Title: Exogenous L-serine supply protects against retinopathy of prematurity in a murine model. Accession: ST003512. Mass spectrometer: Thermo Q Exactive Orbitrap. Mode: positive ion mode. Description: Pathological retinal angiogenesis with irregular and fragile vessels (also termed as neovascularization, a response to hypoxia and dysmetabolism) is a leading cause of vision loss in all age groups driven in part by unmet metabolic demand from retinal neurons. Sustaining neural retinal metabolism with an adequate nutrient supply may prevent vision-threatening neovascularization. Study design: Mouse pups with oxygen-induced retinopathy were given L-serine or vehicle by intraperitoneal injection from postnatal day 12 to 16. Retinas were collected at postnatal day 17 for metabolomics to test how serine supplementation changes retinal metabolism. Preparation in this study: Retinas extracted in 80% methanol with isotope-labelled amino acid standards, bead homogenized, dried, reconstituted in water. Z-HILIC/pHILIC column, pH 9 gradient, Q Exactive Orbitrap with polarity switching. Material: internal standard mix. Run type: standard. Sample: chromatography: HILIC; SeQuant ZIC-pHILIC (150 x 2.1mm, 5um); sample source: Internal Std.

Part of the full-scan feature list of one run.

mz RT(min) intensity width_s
140.0105 11.46 7.4e3 28
122.0078 11.46 7.3e3 51
96.9956 11.46 7.0e3 61
84.4302 11.46 6.7e3 7
265.0339 11.46 6.5e3 7
212.0425 11.50 4.9e4 13
247.1080 11.50 4.8e4 90
297.0215 11.50 4.5e4 86
263.0819 11.50 4.1e4 64
106.0520 11.50 6.7e3 51
89.0710 11.50 6.5e3 19
254.9746 11.53 2.9e4 210
145.0142 11.53 2.6e4 25
132.0766 11.53 2.6e4 15
102.0553 11.53 2.3e4 39
147.0574 11.53 1.9e4 7
125.0513 11.53 1.7e4 8
154.1093 11.53 1.4e4 19
124.0790 11.53 1.3e4 11
216.0140 11.53 6.9e3 13
233.0626 11.53 6.8e3 86
345.0969 11.53 6.3e3 22
185.0134 11.55 1.4e4 17
332.9518 11.55 9.5e3 101
282.0512 11.55 8.7e3 72
112.0759 11.55 7.4e3 100
122.1078 11.55 6.1e3 19
106.0624 11.57 1.4e4 14
245.1854 11.57 9.1e3 14
217.0319 11.57 8.8e3 10
100.0396 11.57 7.5e3 133
170.1535 11.57 6.0e3 11
195.0871 11.57 5.9e3 24
170.0920 11.60 4.7e4 34
203.0521 11.60 4.6e4 40
178.0082 11.60 2.7e4 11
77.0644 11.60 1.5e4 13
198.9926 11.60 1.4e4 25
138.0517 11.60 7.4e3 10
139.0265 11.60 7.0e3 28
